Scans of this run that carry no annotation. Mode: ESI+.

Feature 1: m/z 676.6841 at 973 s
x: [217.943, 231.992, 283.281, 336.014, 337.019, 338.148, 350.030, 351.031, 352.186, 353.982, 463.079, 464.106, 549.127, 550.188, 563.237, 564.151, 658.629, 659.351]
i: [17, 13, 8, 100, 11, 9, 44, 15, 13, 17, 41, 10, 38, 13, 100, 15, 8, 10]

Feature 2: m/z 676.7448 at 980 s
x: [217.967, 254.143, 297.138, 336.019, 337.033, 350.037, 351.036, 352.103, 354.042, 368.060, 449.029, 463.070, 464.064, 549.216, 550.180, 563.201, 564.180, 658.670]
i: [13, 6, 10, 100, 15, 47, 27, 9, 8, 7, 10, 42, 6, 40, 14, 83, 7, 5]

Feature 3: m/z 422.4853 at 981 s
x: [134.160, 135.106, 148.075, 162.058, 296.061, 297.022, 322.017, 336.104, 337.153, 350.211, 351.161, 352.089, 404.150]
i: [7, 2, 9, 7, 3, 2, 5, 100, 31, 10, 6, 3, 4]

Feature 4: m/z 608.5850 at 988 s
x: [227.018, 227.278, 256.012, 296.260, 312.022, 403.243, 459.146, 562.680, 563.429, 570.459, 578.553, 579.303, 588.539, 589.290, 590.446, 590.869, 605.407, 606.404]
i: [47, 21, 25, 87, 26, 29, 19, 18, 20, 17, 25, 23, 51, 60, 34, 18, 100, 58]

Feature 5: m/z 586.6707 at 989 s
x: [474.202, 475.178, 530.266, 531.237]
i: [82, 33, 100, 29]

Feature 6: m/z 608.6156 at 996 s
x: [253.147, 268.022, 296.193, 318.053, 328.170, 354.866, 374.958, 420.241, 462.241, 515.147, 525.272, 548.428, 571.426, 578.543, 580.328, 588.392, 590.426, 606.368]
i: [28, 25, 47, 39, 32, 26, 30, 37, 29, 32, 24, 49, 22, 68, 28, 93, 28, 100]

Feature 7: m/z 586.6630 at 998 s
x: [243.928, 285.991, 297.115, 371.033, 372.054, 372.903, 417.990, 474.143, 475.154, 502.210, 530.248, 531.218, 567.394, 568.379]
i: [2, 4, 2, 24, 3, 2, 3, 73, 23, 3, 100, 24, 4, 5]

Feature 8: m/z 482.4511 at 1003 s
x: [226.897, 283.040, 296.208, 297.010, 322.253, 323.323, 324.160, 368.199, 369.371, 394.159, 395.231, 408.311, 409.157, 424.355, 462.305, 463.088, 464.904, 465.273]
i: [33, 66, 57, 21, 21, 20, 24, 33, 16, 100, 29, 18, 18, 29, 43, 19, 28, 34]

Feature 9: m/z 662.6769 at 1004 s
x: [217.969, 283.133, 336.008, 336.992, 353.960, 362.189, 449.189, 495.096, 549.177, 550.180, 551.229, 607.319, 642.470, 642.762, 643.563, 644.304, 645.451, 646.428]
i: [16, 5, 100, 12, 9, 10, 13, 23, 77, 23, 42, 23, 8, 6, 4, 11, 8, 4]

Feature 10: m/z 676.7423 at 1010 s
x: [217.974, 283.258, 336.000, 336.992, 350.049, 351.112, 352.144, 419.038, 449.180, 450.035, 463.108, 549.187, 550.217, 562.115, 563.213, 564.090, 565.207, 656.459]
i: [9, 10, 100, 10, 37, 9, 10, 6, 6, 11, 24, 50, 10, 8, 74, 7, 7, 6]

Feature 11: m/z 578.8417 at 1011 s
x: [195.082, 273.022, 284.308, 296.226, 310.199, 311.244, 321.042, 324.033, 339.272, 404.982, 447.077, 534.491, 558.677, 559.266, 560.350, 562.552, 576.179, 577.230]
i: [3, 2, 2, 10, 100, 14, 2, 3, 2, 3, 3, 3, 2, 7, 5, 20, 7, 4]

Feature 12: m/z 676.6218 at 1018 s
x: [218.042, 281.151, 336.002, 337.043, 350.035, 351.137, 352.991, 353.954, 368.059, 449.092, 463.074, 480.979, 549.155, 563.159, 563.324, 564.226, 565.204, 624.938]
i: [11, 9, 100, 9, 42, 11, 6, 11, 10, 10, 17, 6, 37, 50, 8, 22, 6, 5]

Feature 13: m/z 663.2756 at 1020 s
x: [217.988, 326.991, 336.047, 337.022, 353.966, 436.928, 449.029, 450.069, 489.129, 495.148, 549.184, 550.199, 551.231, 552.273, 583.361, 607.356, 608.296, 643.508]
i: [18, 8, 89, 6, 11, 6, 19, 12, 6, 39, 100, 22, 55, 18, 7, 54, 7, 13]

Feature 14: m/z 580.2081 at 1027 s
x: [284.046, 284.256, 296.227, 297.299, 310.214, 311.136, 311.298, 312.218, 314.247, 397.206, 477.180, 509.397, 512.835, 520.240, 560.450, 561.188, 562.528, 563.582]
i: [4, 7, 82, 10, 97, 18, 7, 3, 29, 4, 2, 3, 5, 2, 3, 3, 100, 38]

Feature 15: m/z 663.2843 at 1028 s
x: [277.047, 335.994, 337.991, 449.156, 450.083, 495.144, 496.037, 501.224, 535.084, 549.203, 550.255, 551.235, 552.244, 581.282, 606.403, 607.282, 618.222, 643.530]
i: [10, 100, 8, 35, 8, 26, 9, 8, 7, 77, 12, 76, 11, 11, 8, 69, 10, 11]

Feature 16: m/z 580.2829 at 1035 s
x: [284.172, 284.302, 285.171, 296.180, 297.292, 310.217, 311.186, 314.150, 469.178, 519.959, 537.048, 540.248, 551.678, 556.741, 560.553, 562.518, 563.543, 572.163]
i: [15, 3, 6, 100, 11, 70, 27, 16, 3, 3, 4, 4, 3, 3, 3, 95, 36, 4]

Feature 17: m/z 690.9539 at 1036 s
x: [296.242, 335.977, 350.074, 351.007, 366.146, 391.223, 409.104, 463.093, 527.261, 549.399, 550.407, 563.208, 564.433, 571.343, 572.301, 577.175, 671.343, 674.634]
i: [7, 11, 17, 9, 7, 5, 5, 5, 4, 17, 6, 23, 4, 100, 25, 12, 4, 7]

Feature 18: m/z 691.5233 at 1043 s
x: [296.156, 335.990, 350.018, 368.070, 391.081, 396.217, 463.137, 464.187, 549.471, 551.472, 563.249, 564.259, 571.322, 572.343, 577.205, 591.536, 644.472, 674.650]
i: [17, 22, 34, 9, 8, 9, 11, 10, 40, 91, 46, 15, 100, 16, 23, 8, 12, 8]

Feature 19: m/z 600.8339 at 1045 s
x: [203.908, 207.891, 219.928, 223.887, 265.022, 303.898, 304.877, 305.917, 321.085, 337.178, 399.866, 415.040, 475.899, 502.139, 512.785, 545.272, 582.454, 584.481]
i: [26, 15, 5, 12, 4, 100, 31, 14, 5, 4, 4, 11, 4, 21, 5, 5, 6, 10]

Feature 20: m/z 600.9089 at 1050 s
x: [175.928, 179.931, 203.836, 204.027, 205.849, 226.150, 257.834, 277.001, 303.922, 304.866, 305.925, 381.082, 476.188, 527.365, 577.461, 583.429, 584.726, 598.303]
i: [15, 30, 42, 15, 40, 21, 17, 16, 100, 40, 84, 24, 17, 18, 19, 22, 20, 21]

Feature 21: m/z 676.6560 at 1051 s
x: [235.913, 305.960, 336.001, 336.912, 350.036, 350.980, 449.195, 465.017, 468.115, 549.170, 550.316, 563.209, 564.206, 565.624, 595.178, 654.425, 656.512, 657.411]
i: [15, 13, 100, 27, 33, 18, 16, 13, 13, 90, 16, 98, 17, 12, 12, 18, 14, 13]

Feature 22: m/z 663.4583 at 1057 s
x: [238.084, 335.980, 337.053, 449.151, 478.209, 494.807, 495.152, 496.068, 523.362, 549.191, 551.211, 552.218, 607.381, 608.066, 608.297, 608.412, 644.826, 646.304]
i: [5, 22, 9, 9, 4, 8, 37, 12, 30, 50, 90, 32, 100, 9, 16, 6, 5, 4]

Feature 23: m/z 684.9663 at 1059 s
x: [210.041, 282.082, 286.803, 359.934, 609.619, 619.428, 630.565, 631.836, 634.210, 636.490, 637.413, 637.817, 640.297, 648.634, 664.710, 666.624, 667.670, 668.391]
i: [11, 9, 3, 3, 3, 2, 4, 3, 5, 5, 3, 3, 7, 7, 2, 100, 36, 23]

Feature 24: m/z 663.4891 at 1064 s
x: [336.065, 449.040, 495.229, 496.145, 523.295, 549.184, 550.382, 551.191, 552.282, 564.178, 580.837, 598.754, 606.076, 606.995, 607.298, 607.424, 608.396, 647.244]
i: [19, 21, 51, 25, 11, 44, 7, 100, 39, 7, 6, 6, 6, 7, 86, 14, 28, 8]

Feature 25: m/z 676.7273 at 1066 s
x: [232.103, 235.928, 335.972, 336.965, 350.046, 350.990, 396.117, 463.135, 464.147, 505.012, 535.381, 549.229, 551.243, 563.294, 564.365, 639.682, 645.931, 650.053]
i: [21, 9, 82, 22, 100, 8, 12, 31, 16, 13, 23, 25, 10, 55, 10, 11, 20, 13]

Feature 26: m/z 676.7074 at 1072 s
x: [336.001, 336.376, 337.060, 349.996, 351.993, 386.179, 423.772, 448.971, 463.041, 540.304, 549.091, 549.246, 553.241, 563.232, 564.205, 585.365, 648.648, 658.866]
i: [69, 19, 28, 55, 15, 18, 18, 53, 90, 16, 69, 63, 17, 100, 52, 31, 15, 17]

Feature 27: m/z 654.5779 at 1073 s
x: [196.023, 196.245, 210.045, 213.897, 337.994, 441.055, 442.084, 458.700, 527.179, 541.089, 542.122, 553.729, 603.428, 613.928, 631.680, 635.368, 637.584, 641.271]
i: [71, 25, 100, 17, 19, 74, 34, 15, 18, 21, 15, 75, 14, 18, 21, 17, 39, 14]

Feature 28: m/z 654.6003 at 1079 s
x: [196.023, 197.084, 209.958, 223.866, 228.069, 322.057, 355.960, 396.959, 402.301, 441.091, 497.068, 542.178, 554.476, 577.752, 603.302, 606.778, 608.115, 637.459]
i: [100, 30, 98, 25, 30, 48, 23, 32, 26, 94, 25, 28, 64, 34, 20, 40, 30, 61]

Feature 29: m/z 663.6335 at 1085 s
x: [334.022, 336.019, 457.116, 494.783, 495.107, 495.906, 496.118, 522.365, 523.621, 531.929, 549.208, 551.222, 552.132, 603.928, 607.290, 608.393, 639.085, 643.306]
i: [4, 14, 5, 5, 14, 9, 26, 8, 9, 5, 30, 100, 16, 5, 97, 20, 5, 7]

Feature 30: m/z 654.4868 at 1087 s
x: [195.968, 210.041, 211.116, 213.973, 214.250, 228.008, 239.959, 314.084, 441.147, 494.709, 513.585, 552.647, 572.528, 597.460, 606.953, 607.676, 626.210, 635.249]
i: [37, 100, 45, 54, 37, 44, 58, 57, 37, 26, 44, 33, 29, 30, 61, 57, 41, 55]

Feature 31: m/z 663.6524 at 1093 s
x: [334.002, 335.916, 336.964, 495.091, 496.086, 496.496, 549.084, 549.289, 551.223, 552.207, 606.679, 607.290, 607.436, 608.346, 622.492, 638.273, 644.084, 647.364]
i: [6, 12, 6, 35, 31, 6, 9, 11, 100, 21, 7, 77, 20, 23, 6, 7, 14, 12]

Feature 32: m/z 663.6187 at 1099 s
x: [333.928, 336.074, 336.897, 379.146, 449.066, 457.209, 495.075, 496.138, 549.205, 551.311, 551.747, 552.149, 554.836, 607.303, 608.296, 622.616, 647.286, 648.085]
i: [4, 31, 8, 5, 7, 6, 12, 18, 16, 100, 8, 37, 6, 91, 46, 7, 5, 4]

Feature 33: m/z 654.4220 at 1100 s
x: [186.116, 195.996, 196.993, 210.073, 227.990, 427.171, 441.150, 507.334, 513.304, 527.105, 528.115, 542.304, 590.585, 626.816, 627.366, 634.990, 636.537, 637.772]
i: [45, 100, 49, 97, 62, 45, 55, 44, 38, 47, 45, 49, 69, 41, 55, 85, 53, 66]

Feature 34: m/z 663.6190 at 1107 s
x: [336.041, 449.053, 494.771, 495.163, 496.122, 497.461, 502.055, 549.295, 550.901, 551.205, 552.267, 607.309, 608.350, 625.366, 642.134, 647.295, 647.616, 648.995]
i: [6, 5, 6, 43, 19, 8, 5, 18, 7, 94, 27, 100, 32, 8, 10, 7, 7, 9]

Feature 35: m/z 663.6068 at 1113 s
x: [333.966, 335.903, 337.021, 419.877, 495.045, 495.240, 496.195, 497.399, 549.146, 551.167, 552.196, 607.299, 608.372, 618.428, 626.209, 635.936, 647.361, 648.422]
i: [13, 16, 8, 9, 26, 13, 12, 10, 15, 93, 51, 100, 46, 9, 12, 12, 12, 10]

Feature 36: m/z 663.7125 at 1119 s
x: [286.242, 335.022, 336.008, 495.120, 496.115, 549.189, 550.272, 551.184, 551.423, 552.191, 607.385, 608.029, 608.327, 617.592, 638.584, 645.115, 647.459, 648.303]
i: [7, 10, 8, 22, 47, 24, 8, 87, 9, 44, 100, 8, 44, 9, 16, 6, 6, 10]

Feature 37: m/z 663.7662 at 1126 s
x: [241.834, 334.967, 449.043, 495.110, 496.037, 496.228, 546.463, 549.197, 550.649, 551.199, 552.241, 553.584, 602.178, 604.334, 607.369, 608.307, 622.366, 648.304]
i: [6, 6, 7, 23, 14, 6, 19, 7, 5, 100, 51, 6, 6, 5, 81, 43, 6, 6]

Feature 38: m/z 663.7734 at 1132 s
x: [227.053, 376.897, 438.990, 495.179, 496.137, 497.804, 520.460, 541.803, 549.178, 551.208, 552.254, 574.772, 607.274, 608.248, 608.489, 628.148, 636.263, 660.397]
i: [8, 7, 7, 26, 18, 9, 9, 7, 6, 100, 46, 14, 96, 35, 21, 7, 13, 9]

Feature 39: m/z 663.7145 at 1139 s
x: [218.099, 258.098, 333.999, 354.116, 431.397, 449.115, 451.171, 453.055, 495.125, 496.172, 550.430, 551.166, 552.199, 565.959, 607.302, 608.275, 643.772, 662.210]
i: [8, 9, 8, 5, 5, 5, 7, 11, 22, 7, 12, 95, 38, 9, 100, 17, 5, 6]

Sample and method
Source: Fungi
Acquired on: amaZon X
Preparation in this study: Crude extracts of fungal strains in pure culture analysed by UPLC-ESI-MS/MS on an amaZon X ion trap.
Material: crude extract of pure fungal culture
Method: UPLC-ESI-MS/MS, amaZon X
Setting: root endosphere isolate
Data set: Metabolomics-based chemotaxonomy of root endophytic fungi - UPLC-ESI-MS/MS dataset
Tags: Endophytes, Fungi
